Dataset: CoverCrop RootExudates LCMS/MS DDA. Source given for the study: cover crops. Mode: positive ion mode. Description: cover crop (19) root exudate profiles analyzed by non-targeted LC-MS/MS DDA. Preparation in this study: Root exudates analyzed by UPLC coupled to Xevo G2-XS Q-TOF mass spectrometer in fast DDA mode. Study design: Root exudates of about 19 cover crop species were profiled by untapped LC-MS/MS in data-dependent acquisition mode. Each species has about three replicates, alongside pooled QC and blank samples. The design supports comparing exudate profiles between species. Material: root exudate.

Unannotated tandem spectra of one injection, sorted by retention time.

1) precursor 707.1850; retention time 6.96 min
(121.028 : 1.000)
(512.174 : 0.927)
(607.350 : 0.811)
(628.377 : 0.747)
(425.179 : 0.721)
(269.043 : 0.605)
(461.145 : 0.605)
(690.413 : 0.579)
(483.129 : 0.567)
(121.035 : 0.557)

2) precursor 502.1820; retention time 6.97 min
(403.104 : 1.000)
(331.112 : 0.561)
(404.108 : 0.337)
(305.099 : 0.324)
(443.247 : 0.216)
(331.125 : 0.204)
(484.319 : 0.201)
(263.129 : 0.194)
(265.114 : 0.168)
(155.113 : 0.156)

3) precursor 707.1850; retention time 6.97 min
(707.191 : 1.000)
(579.302 : 0.131)
(695.008 : 0.129)
(327.086 : 0.125)
(334.189 : 0.118)
(652.776 : 0.082)
(121.027 : 0.081)
(501.150 : 0.069)
(128.080 : 0.060)
(425.096 : 0.058)

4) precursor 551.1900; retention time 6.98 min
(229.046 : 1.000)
(207.066 : 0.464)
(149.022 : 0.142)
(323.148 : 0.120)
(229.067 : 0.087)
(230.053 : 0.081)
(171.008 : 0.077)
(268.220 : 0.074)
(417.262 : 0.057)
(469.082 : 0.051)

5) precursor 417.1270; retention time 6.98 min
(317.232 : 1.000)
(358.170 : 0.813)
(163.082 : 0.763)
(245.124 : 0.763)
(207.067 : 0.721)
(254.225 : 0.675)
(184.998 : 0.650)
(228.131 : 0.500)
(142.083 : 0.463)
(290.163 : 0.438)

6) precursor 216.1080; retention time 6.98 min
(134.060 : 1.000)
(116.048 : 0.454)
(134.067 : 0.352)
(135.067 : 0.315)
(116.057 : 0.257)
(91.060 : 0.106)
(115.051 : 0.083)
(143.071 : 0.062)
(147.081 : 0.058)
(87.033 : 0.057)

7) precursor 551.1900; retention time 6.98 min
(229.049 : 1.000)
(207.062 : 0.163)
(207.072 : 0.146)
(149.023 : 0.085)
(230.053 : 0.073)
(323.149 : 0.057)
(171.001 : 0.043)
(171.008 : 0.043)
(229.077 : 0.042)
(149.032 : 0.030)

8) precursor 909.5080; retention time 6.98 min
(909.505 : 1.000)
(893.541 : 0.028)
(678.518 : 0.019)
(205.114 : 0.017)
(716.211 : 0.016)
(857.486 : 0.015)
(756.047 : 0.014)
(825.107 : 0.014)
(563.137 : 0.013)
(893.514 : 0.012)

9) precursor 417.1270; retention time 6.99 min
(371.240 : 1.000)
(207.066 : 0.917)
(345.221 : 0.767)
(274.162 : 0.669)
(377.194 : 0.580)
(289.169 : 0.544)
(400.236 : 0.535)
(229.146 : 0.518)
(183.005 : 0.455)
(190.148 : 0.393)

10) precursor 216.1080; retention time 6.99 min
(134.061 : 1.000)
(116.047 : 0.252)
(116.054 : 0.170)
(135.061 : 0.137)
(202.084 : 0.099)
(142.079 : 0.076)
(111.070 : 0.071)
(91.056 : 0.067)
(173.115 : 0.065)
(176.119 : 0.051)

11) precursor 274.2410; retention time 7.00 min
(212.239 : 1.000)
(213.246 : 0.102)
(133.101 : 0.097)
(88.078 : 0.096)
(256.260 : 0.094)
(70.066 : 0.054)
(147.088 : 0.051)
(228.016 : 0.049)
(159.118 : 0.047)
(233.159 : 0.047)

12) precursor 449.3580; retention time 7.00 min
(225.196 : 1.000)
(100.121 : 0.151)
(144.941 : 0.142)
(257.155 : 0.110)
(207.066 : 0.100)
(409.191 : 0.099)
(229.042 : 0.098)
(226.199 : 0.097)
(189.134 : 0.087)
(229.054 : 0.084)
